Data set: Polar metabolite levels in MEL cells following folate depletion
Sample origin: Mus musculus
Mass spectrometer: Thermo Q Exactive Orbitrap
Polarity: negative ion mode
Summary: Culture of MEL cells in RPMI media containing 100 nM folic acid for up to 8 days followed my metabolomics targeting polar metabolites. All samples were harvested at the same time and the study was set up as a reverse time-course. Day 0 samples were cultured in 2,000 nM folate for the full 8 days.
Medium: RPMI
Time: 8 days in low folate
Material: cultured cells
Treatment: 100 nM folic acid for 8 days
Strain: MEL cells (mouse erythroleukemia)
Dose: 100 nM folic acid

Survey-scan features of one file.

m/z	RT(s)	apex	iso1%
865.732	1156	1.5e5	-
402.886	1156	1.4e5	-
186.973	1156	1.3e5	-
229.023	1156	1.2e5	-
244.964	1156	1.1e5	-
250.940	1156	9.6e4	-
122.963	1158	4.9e5	-
333.899	1158	3.0e5	-
188.957	1158	1.4e5	-
450.843	1158	1.4e5	-
189.008	1158	1.2e5	-
101.013	1158	1.2e5	-
232.925	1158	1.1e5	-
692.787	1159	1.1e5	-
229.048	1159	1.0e5	-
101.019	1159	1.0e5	-
283.907	1159	1.0e5	-
286.924	1159	8.2e4	-
100.990	1161	2.9e5	-
250.921	1161	1.4e5	-
331.895	1161	7.2e4	-
306.923	1162	3.0e5	-
311.892	1162	1.7e5	-
394.853	1162	1.2e5	-
122.923	1162	1.2e5	-
262.908	1162	1.2e5	-
150.963	1162	9.0e4	-
266.930	1163	5.0e5	-
134.986	1163	2.3e5	-
246.930	1163	2.0e5	-
478.859	1163	1.9e5	-
122.932	1163	1.1e5	-
229.026	1163	6.8e4	-
122.964	1165	3.0e5	-
328.880	1165	1.6e5	-
101.981	1165	9.8e4	-
852.717	1166	1.4e5	-
900.698	1166	8.5e4	-
156.955	1166	7.1e4	-
688.770	1166	7.0e4	-
101.020	1166	5.5e4	-
296.920	1166	5.2e4	-
222.916	1168	2.1e5	-
726.752	1168	1.8e5	-
188.956	1168	6.3e4	-
587.800	1169	2.0e5	-
640.783	1169	2.0e5	-
746.749	1169	1.4e5	28
567.804	1169	1.4e5	-
779.736	1169	1.2e5	-
832.717	1169	1.2e5	-
356.376	1169	9.4e4	65
799.733	1169	9.2e4	71
905.698	1169	6.0e4	-
108.046	1169	3.7e4	-
562.801	1171	3.2e5	-
840.707	1171	2.6e5	-
673.771	1171	2.4e5	-
620.788	1171	2.3e5	-
693.767	1171	1.5e5	-
342.884	1171	1.4e5	-
946.672	1171	1.0e5	-
885.700	1171	1.0e5	-
409.358	1171	9.6e4	-
461.838	1171	8.9e4	-
668.767	1171	6.2e4	-
292.909	1171	6.0e4	-
151.052	1171	4.6e4	-
522.807	1172	5.0e5	-
628.775	1172	3.7e5	-
734.740	1172	2.0e5	-
648.771	1172	1.2e5	-
500.827	1172	1.1e5	-
701.754	1172	9.7e4	-
595.786	1172	9.7e4	-
681.758	1172	8.7e4	-
160.965	1172	8.3e4	-
575.791	1172	7.4e4	-
787.723	1172	6.6e4	-
339.201	1172	3.3e4	-
140.966	1173	1.6e5	-
689.745	1173	9.4e4	-
134.048	1173	5.4e4	-
392.882	1173	5.1e4	-
93.035	1173	3.4e4	-
363.861	1175	2.6e5	-
288.896	1175	2.0e5	-
284.899	1175	1.8e5	-
644.748	1175	1.6e5	-
578.775	1175	1.5e5	-
856.680	1175	1.3e5	-
383.857	1175	1.3e5	-
750.716	1175	1.1e5	-
286.917	1175	8.2e4	-
766.690	1175	7.9e4	-
326.910	1175	6.8e4	-
388.869	1175	6.8e4	-
194.953	1175	6.0e4	-
540.780	1175	4.6e4	-
472.810	1176	4.0e5	-
538.781	1176	2.4e5	-
424.830	1176	2.0e5	19
371.848	1176	1.3e5	-
660.722	1176	1.2e5	-
872.654	1176	1.0e5	-
516.800	1176	7.3e4	-
253.907	1176	5.8e4	-
293.899	1176	5.7e4	-
322.897	1176	4.5e4	-
119.035	1176	3.7e4	-
143.072	1176	2.6e4	-
178.935	1178	3.7e5	-
488.784	1178	2.5e5	-
554.757	1178	2.1e5	-
368.843	1178	1.7e5	-
187.935	1178	1.6e5	-
222.924	1178	1.3e5	-
220.945	1178	1.3e5	-
440.804	1178	1.1e5	-
594.749	1178	1.0e5	-
474.808	1178	7.4e4	-
184.936	1178	5.9e4	-
348.876	1178	4.2e4	-
123.902	1178	3.5e4	-
180.933	1178	2.9e4	-
156.067	1178	2.8e4	-
344.864	1178	2.6e4	-
570.731	1179	1.8e5	-
216.932	1179	1.7e5	-
282.904	1179	1.4e5	-
610.724	1179	8.6e4	-
116.954	1179	8.5e4	-
676.698	1179	8.1e4	-
238.890	1179	7.2e4	-
202.941	1179	7.1e4	-
138.947	1179	6.6e4	-
532.774	1179	6.2e4	-
306.868	1179	4.8e4	-
388.853	1179	4.3e4	-
308.883	1179	3.8e4	-
404.843	1179	3.7e4	-
266.914	1179	3.4e4	-
87.020	1179	2.4e4	-
304.870	1181	3.5e5	-
504.758	1181	2.2e5	-
161.958	1181	1.7e5	-
244.932	1181	1.1e5	-
548.748	1181	9.5e4	-
456.778	1181	8.1e4	-
426.810	1181	7.2e4	-
708.645	1181	6.3e4	-
642.672	1181	4.4e4	-
670.688	1181	4.3e4	-
222.912	1181	4.2e4	-
145.051	1181	3.4e4	-
235.122	1181	3.3e4	-
464.765	1182	5.3e5	9
586.704	1182	1.2e5	-
180.953	1182	1.2e5	-
506.755	1182	6.0e4	-
220.879	1182	5.2e4	-
116.993	1182	4.8e4	-
198.963	1182	4.3e4	-
846.560	1182	4.0e4	-
320.836	1182	3.0e4	-
400.791	1184	2.7e5	-
116.955	1184	1.9e5	-
520.731	1184	1.8e5	-
442.784	1184	1.8e5	-
298.878	1184	1.1e5	-
166.055	1184	1.1e5	-
203.909	1184	7.1e4	-
278.879	1184	6.0e4	-
364.850	1184	4.7e4	-
658.645	1184	4.2e4	-
325.848	1184	3.2e4	-
152.036	1184	3.2e4	-
602.679	1185	1.8e5	-
277.858	1185	1.2e5	-
564.723	1185	1.1e5	-
404.827	1185	1.1e5	-
98.949	1185	8.7e4	-
604.676	1185	7.7e4	-
238.898	1185	7.6e4	-
194.908	1185	7.5e4	-
382.845	1185	7.2e4	-
236.919	1185	7.1e4	-
538.703	1185	6.7e4	-
566.721	1185	5.7e4	-
360.837	1185	4.8e4	-
116.919	1185	4.6e4	-
196.932	1185	3.1e4	-
99.009	1187	1.8e5	-
282.888	1187	1.5e5	-
160.956	1187	8.0e4	-
324.857	1187	5.6e4	-
380.824	1187	5.4e4	-
504.784	1187	5.0e4	-
134.926	1187	3.8e4	-
360.826	1187	3.8e4	-
